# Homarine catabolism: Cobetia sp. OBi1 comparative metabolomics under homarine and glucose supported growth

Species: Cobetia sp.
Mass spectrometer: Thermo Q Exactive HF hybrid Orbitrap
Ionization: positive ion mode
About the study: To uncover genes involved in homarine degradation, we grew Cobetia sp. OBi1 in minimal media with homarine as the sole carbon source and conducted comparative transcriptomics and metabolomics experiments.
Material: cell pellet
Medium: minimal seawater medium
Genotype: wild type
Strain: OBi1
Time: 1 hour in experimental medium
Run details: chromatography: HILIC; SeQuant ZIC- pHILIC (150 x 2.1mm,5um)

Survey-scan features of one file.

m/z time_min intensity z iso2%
116.071 0.08 1.1e5 - -
126.055 0.08 4.1e4 - -
172.145 0.09 6.9e4 - -
82.066 0.09 6.4e4 - -
170.129 0.09 4.0e4 - -
117.139 0.11 9.6e4 - -
438.194 0.11 7.9e4 - -
127.051 0.11 5.9e4 - -
62.983 0.11 5.9e4 - -
128.071 0.11 4.5e4 - -
227.309 0.11 4.3e4 - -
176.140 0.11 4.2e4 - -
154.123 0.11 2.6e4 - -
142.939 0.13 8.8e4 - -
166.015 0.13 8.0e4 - -
168.069 0.13 5.5e4 - -
124.076 0.13 4.8e4 - -
144.928 0.13 4.1e4 - -
152.071 0.13 3.7e4 - -
126.092 0.13 3.6e4 - -
128.107 0.13 3.2e4 - -
136.076 0.13 2.9e4 - -
154.087 0.13 2.8e4 - -
153.103 0.13 2.8e4 - -
144.102 0.13 2.6e4 - -
142.087 0.13 2.5e4 - -
383.400 0.14 9.7e4 - -
408.147 0.14 3.9e4 - -
153.091 0.14 1.3e4 - -
228.123 0.14 1.2e4 - -
151.012 0.16 8.3e4 - -
520.356 0.16 7.2e4 1 -
257.153 0.16 6.3e4 - -
708.513 0.16 4.2e4 - -
270.149 0.16 2.8e4 - -
286.213 0.16 2.1e4 - -
189.135 0.16 1.8e4 - -
358.234 0.16 1.7e4 - -
89.073 0.16 1.2e4 - -
323.270 0.16 9.4e3 - -
268.155 0.18 4.3e4 - -
312.230 0.18 2.2e4 - -
388.212 0.18 1.6e4 - -
350.218 0.18 1.0e4 - -
304.249 0.18 9.4e3 - -
144.077 0.19 1.1e5 - -
358.202 0.19 3.3e4 - -
288.113 0.19 1.5e4 - -
334.223 0.19 1.2e4 - -
364.234 0.19 8.0e3 - -
286.118 0.21 3.7e4 - -
90.111 0.21 1.7e4 - -
318.192 0.21 9.4e3 - -
352.234 0.21 9.0e3 - -
243.055 0.21 8.4e3 - -
297.050 0.23 1.1e5 - -
80.027 0.23 1.4e4 - -
421.141 0.23 9.8e3 - -
130.065 0.24 1.6e4 - -
108.057 0.24 1.1e4 - -
101.060 0.24 9.2e3 - -
384.979 0.26 4.2e4 - -
227.308 0.26 1.1e4 - -
182.191 0.26 1.0e4 - -
158.094 0.26 9.8e3 - -
339.921 0.28 1.8e4 - -
355.103 0.28 1.2e4 - -
123.100 0.28 1.0e4 - -
141.001 0.30 1.1e5 - -
96.056 0.30 1.0e5 - -
369.135 0.30 9.3e4 - -
120.056 0.30 6.7e4 - -
212.074 0.30 6.6e4 - -
69.045 0.30 6.6e4 - -
85.052 0.30 6.5e4 - -
73.040 0.30 4.6e4 - -
382.131 0.30 4.5e4 - -
108.081 0.30 4.2e4 - -
391.285 0.30 3.7e4 1 -
140.144 0.30 3.7e4 - -
148.112 0.30 3.6e4 - -
113.046 0.30 3.6e4 - -
117.103 0.30 3.4e4 - -
210.059 0.30 3.2e4 - -
137.057 0.30 3.2e4 - -
106.066 0.30 3.0e4 - -
91.042 0.30 2.9e4 - -
126.078 0.30 2.9e4 - -
97.051 0.30 2.8e4 - -
107.046 0.30 2.7e4 - -
186.186 0.30 2.6e4 - -
134.097 0.30 2.6e4 - -
223.054 0.30 2.5e4 - -
135.067 0.30 2.4e4 - -
403.026 0.30 2.4e4 - -
95.050 0.30 2.4e4 - -
121.051 0.30 2.4e4 - -
107.071 0.30 2.1e4 - -
144.081 0.30 2.1e4 - -
119.061 0.30 2.1e4 - -
150.092 0.30 1.9e4 - -
273.127 0.30 1.8e4 - -
105.070 0.30 1.8e4 - -
150.128 0.30 1.8e4 - -
156.139 0.30 1.8e4 - -
128.057 0.30 1.7e4 - -
159.023 0.30 1.6e4 - -
239.085 0.30 1.6e4 - -
228.232 0.30 1.5e4 - -
304.176 0.30 1.5e4 - -
536.166 0.30 1.4e4 - -
127.062 0.30 1.4e4 - -
139.087 0.30 1.4e4 - -
192.175 0.30 1.3e4 - -
85.040 0.30 1.3e4 - -
159.092 0.30 1.2e4 - -
146.071 0.30 1.0e4 - -
113.083 0.30 9.0e3 - -
234.186 0.30 8.8e3 - -
181.015 0.30 8.2e3 - -
97.040 0.31 7.3e4 - -
180.160 0.31 7.1e4 - -
84.056 0.31 4.3e4 - -
199.181 0.31 2.6e4 - -
430.037 0.31 2.5e4 - -
179.064 0.31 2.1e4 - -
226.054 0.31 1.8e4 - -
185.038 0.31 1.5e4 - -
70.041 0.31 1.5e4 - -
108.058 0.31 1.4e4 - -
432.035 0.31 1.2e4 - -
121.076 0.31 1.2e4 - -
99.067 0.31 1.2e4 - -
170.027 0.31 1.1e4 - -
405.024 0.31 1.1e4 - -
461.273 0.31 9.8e3 - -
103.095 0.31 8.7e3 - -
148.061 0.31 8.0e3 - -
153.091 0.33 1.3e4 - -
120.081 0.34 1.7e4 - -
137.071 0.34 1.0e4 - -
67.030 0.34 8.2e3 - -
400.993 0.36 3.8e4 - -
384.146 0.36 1.6e4 - -
346.223 0.36 1.2e4 - -
114.055 0.36 8.8e3 - -
189.020 0.36 8.7e3 - -
325.081 0.38 1.1e4 - -
364.233 0.38 1.1e4 - -
427.141 0.38 9.6e3 - -
316.285 0.38 7.9e3 - -
357.968 0.40 4.0e4 - -
82.053 0.40 2.5e4 - -
359.966 0.40 1.9e4 - -
306.192 0.40 1.1e4 - -
207.018 0.40 1.1e4 - -
136.112 0.40 9.8e3 - -
67.042 0.40 9.2e3 - -
73.066 0.40 8.5e3 - -
135.077 0.41 6.8e4 - -
386.977 0.41 2.1e4 - -
108.058 0.41 1.2e4 - -
175.054 0.41 9.0e3 - -
362.218 0.43 1.1e4 - -
188.958 0.43 1.0e4 - -
405.024 0.46 1.0e4 - -
294.952 0.48 2.1e4 - -
108.058 0.48 1.4e4 - -
237.947 0.48 1.3e4 - -
475.298 0.48 1.0e4 - -
103.095 0.48 8.2e3 - -
302.197 0.48 8.1e3 - -
123.081 0.49 1.4e4 - -
123.100 0.49 9.5e3 - -
130.050 0.51 2.2e4 - -
482.406 0.51 1.3e4 - -
291.273 0.51 1.1e4 - -
218.212 0.51 1.0e4 - -
339.088 0.55 1.9e4 - -
316.321 0.56 8.1e3 - -
312.910 0.58 9.4e3 - -
108.058 0.60 1.6e4 - -
140.986 0.60 9.4e3 - -
320.208 0.60 8.9e3 - -
443.032 0.61 1.1e4 - -
394.353 0.61 1.0e4 - -
208.181 0.61 8.3e3 - -
170.129 0.61 8.2e3 - -
304.176 0.63 1.1e4 - -
251.985 0.63 1.0e4 - -
399.395 0.63 7.9e3 - -
384.359 0.66 1.1e4 - -
181.015 0.66 1.1e4 - -
216.067 0.66 9.3e3 - -
123.080 0.70 1.3e4 - -
236.917 0.70 9.3e3 - -
139.076 0.72 8.8e3 - -
218.154 0.73 1.0e4 - -
452.395 0.73 7.9e3 - -
244.191 0.73 7.9e3 - -
290.197 0.75 1.0e4 - -
526.432 0.75 8.9e3 - -
178.123 0.77 3.3e4 - -
104.027 0.77 9.7e3 - -
318.301 0.79 1.3e4 - -
396.110 0.82 9.0e3 - -
86.080 0.82 8.0e3 - -
241.060 0.84 3.3e4 - -
104.037 0.84 1.9e4 - -
187.144 0.84 9.3e3 - -
136.112 0.84 9.1e3 - -
243.207 0.87 1.2e4 - -
681.484 0.87 1.1e4 - -
377.005 0.87 9.0e3 - -
368.098 0.89 1.7e4 - -
243.055 0.89 1.4e4 - -
229.199 0.89 1.0e4 - -
245.096 0.89 8.8e3 - -
310.062 0.91 8.9e3 - -
478.865 0.91 8.5e3 - -
89.073 0.93 8.9e3 - -
461.273 0.93 7.8e3 - -
133.064 0.96 2.2e4 - -
123.081 0.96 1.6e4 - -
123.092 0.98 3.7e4 - -
318.028 0.98 1.9e4 - -
221.898 0.98 8.6e3 - -
372.961 0.98 7.9e3 - -
324.846 1.01 1.0e4 - -
337.047 1.01 9.4e3 - -
139.988 1.03 1.1e4 - -
424.364 1.03 1.0e4 - -
320.207 1.03 8.1e3 - -
182.118 1.05 8.8e3 - -
185.128 1.05 7.9e3 - -
123.080 1.08 1.8e4 - -
165.114 1.08 1.3e4 - -
112.087 1.10 1.0e5 - -
110.072 1.10 6.4e4 - -
103.087 1.10 5.2e4 - -
140.082 1.10 4.4e4 - -
89.072 1.10 3.6e4 - -
131.082 1.10 1.4e4 - -
270.148 1.10 8.0e3 - -
120.056 1.12 1.3e4 - -
198.124 1.12 1.0e4 - -
107.071 1.12 9.6e3 - -
90.056 1.15 9.5e3 - -
108.058 1.17 1.2e4 - -
445.166 1.17 8.4e3 - -
359.054 1.18 9.0e3 - -
456.884 1.18 8.4e3 - -
282.031 1.20 8.0e3 - -
150.113 1.22 9.0e3 - -
474.894 1.25 1.3e4 - -
552.871 1.25 1.0e4 - -
663.455 1.25 9.4e3 - -
226.211 1.27 1.2e4 - -
112.087 1.29 1.0e5 - -
140.082 1.29 4.6e4 - -
122.072 1.29 4.6e4 - -
137.082 1.29 3.4e4 - -
94.046 1.29 1.1e4 - -
168.113 1.29 8.6e3 - -
429.016 1.29 8.3e3 - -
152.107 1.29 8.2e3 - -
227.286 1.29 8.2e3 - -
207.124 1.30 1.8e4 - -
211.108 1.30 9.4e3 - -
117.066 1.32 2.9e4 - -
102.067 1.32 2.8e4 - -
262.238 1.32 1.4e4 - -
170.129 1.34 8.2e3 - -
234.919 1.35 1.3e4 - -
438.379 1.35 1.2e4 - -
721.507 1.35 1.1e4 - -
185.184 1.35 9.3e3 - -
764.545 1.37 1.1e5 1 -
778.560 1.37 6.2e4 1 -
792.576 1.37 5.4e4 1 -
338.057 1.37 4.7e4 - -
549.489 1.37 3.1e4 - -
780.575 1.37 2.9e4 1 -
563.504 1.37 2.6e4 1 -
575.504 1.37 1.6e4 - -
145.979 1.37 1.4e4 - -
362.218 1.37 1.2e4 - -
312.041 1.37 1.1e4 - -
182.191 1.37 8.5e3 - -
270.149 1.39 9.1e3 - -
302.196 1.39 8.4e3 - -
730.539 1.42 5.6e4 1 -
383.115 1.42 3.6e4 - -
144.081 1.42 1.0e4 - -
716.524 1.44 9.1e4 1 29
690.508 1.44 8.3e4 1 14
704.524 1.44 3.4e4 1 -
744.554 1.44 1.8e4 - -
466.176 1.44 1.2e4 - -
628.196 1.46 2.1e4 - -
532.440 1.46 1.9e4 - -
554.177 1.46 1.9e4 - -
870.527 1.46 1.6e4 - -
858.526 1.46 1.5e4 - -
702.214 1.46 1.4e4 - -
480.158 1.46 1.3e4 - -
844.511 1.47 3.5e4 1 -
436.343 1.47 3.0e4 1 -
560.471 1.47 2.1e4 - -
492.406 1.47 1.8e4 - -
447.348 1.47 1.7e4 - -
555.177 1.47 1.1e4 - -
703.215 1.47 1.0e4 - -
396.110 1.47 8.6e3 - -
812.656 1.49 4.9e4 1 22
840.688 1.49 4.4e4 1 19
288.217 1.49 1.4e4 - -
358.296 1.49 1.3e4 - -
399.972 1.49 1.2e4 - -
135.048 1.49 1.1e4 - -
370.296 1.49 9.9e3 - -
304.285 1.49 9.2e3 - -
316.285 1.49 8.1e3 - -
169.086 1.51 1.8e4 - -
330.264 1.51 1.7e4 - -
354.940 1.51 1.2e4 - -
251.223 1.51 1.1e4 - -
95.019 1.51 8.5e3 - -
135.081 1.53 9.1e3 - -
160.153 1.53 8.1e3 - -
350.218 1.54 1.0e4 - -
332.207 1.54 8.3e3 - -
304.176 1.56 3.5e4 - -
119.086 1.56 3.1e4 - -
408.223 1.56 2.3e4 - -
348.202 1.56 1.2e4 - -
380.192 1.56 1.1e4 - -
107.086 1.56 1.0e4 - -
488.302 1.56 1.0e4 - -
502.281 1.56 9.0e3 - -
371.327 1.56 8.9e3 - -
318.228 1.56 8.6e3 - -
300.217 1.58 4.8e4 - -
445.234 1.58 3.1e4 1 -
255.159 1.58 1.8e4 - -
272.186 1.58 1.6e4 - -
269.212 1.58 9.8e3 - -
394.353 1.58 9.7e3 - -
332.280 1.58 9.1e3 - -
341.919 1.58 8.6e3 - -
251.985 1.58 8.3e3 - -
216.067 1.58 8.0e3 - -
387.181 1.59 2.8e4 - -
404.207 1.61 6.2e4 1 -
105.070 1.61 1.6e4 - -
281.139 1.61 9.9e3 - -
316.212 1.63 1.3e4 - -
101.060 1.63 1.2e4 - -
290.197 1.63 1.2e4 - -
236.917 1.63 9.4e3 - -
123.081 1.65 1.9e4 - -
362.218 1.65 1.2e4 - -
195.138 1.65 1.1e4 - -
150.027 1.65 9.9e3 - -
272.223 1.65 9.6e3 - -
191.164 1.66 9.8e3 - -
274.202 1.68 1.6e4 - -
360.202 1.68 1.3e4 - -
284.187 1.68 1.1e4 - -
135.048 1.68 8.4e3 - -
158.154 1.70 4.7e4 - -
163.076 1.70 2.1e4 - -
192.139 1.70 1.5e4 - -
262.165 1.70 1.4e4 - -
172.170 1.70 1.2e4 - -
260.151 1.70 1.1e4 - -
280.176 1.70 1.1e4 - -
474.894 1.70 1.0e4 - -
218.154 1.70 9.8e3 - -
211.133 1.70 9.0e3 - -
721.508 1.70 8.9e3 - -
181.123 1.70 8.5e3 - -
113.060 1.72 2.7e4 - -
207.159 1.72 1.4e4 - -
239.129 1.72 1.3e4 - -
153.091 1.72 9.9e3 - -
234.134 1.72 9.2e3 - -
258.207 1.72 8.1e3 - -
217.107 1.73 2.0e4 - -
107.071 1.73 1.4e4 - -
334.223 1.73 1.2e4 - -
320.207 1.73 9.4e3 - -
251.186 1.75 6.6e4 1 -
294.155 1.75 6.1e4 - -
277.129 1.75 1.6e4 - -
164.137 1.75 1.2e4 - -
208.191 1.75 1.0e4 - -
169.123 1.75 8.3e3 - -
123.081 1.77 2.4e4 - -
299.111 1.77 1.9e4 - -
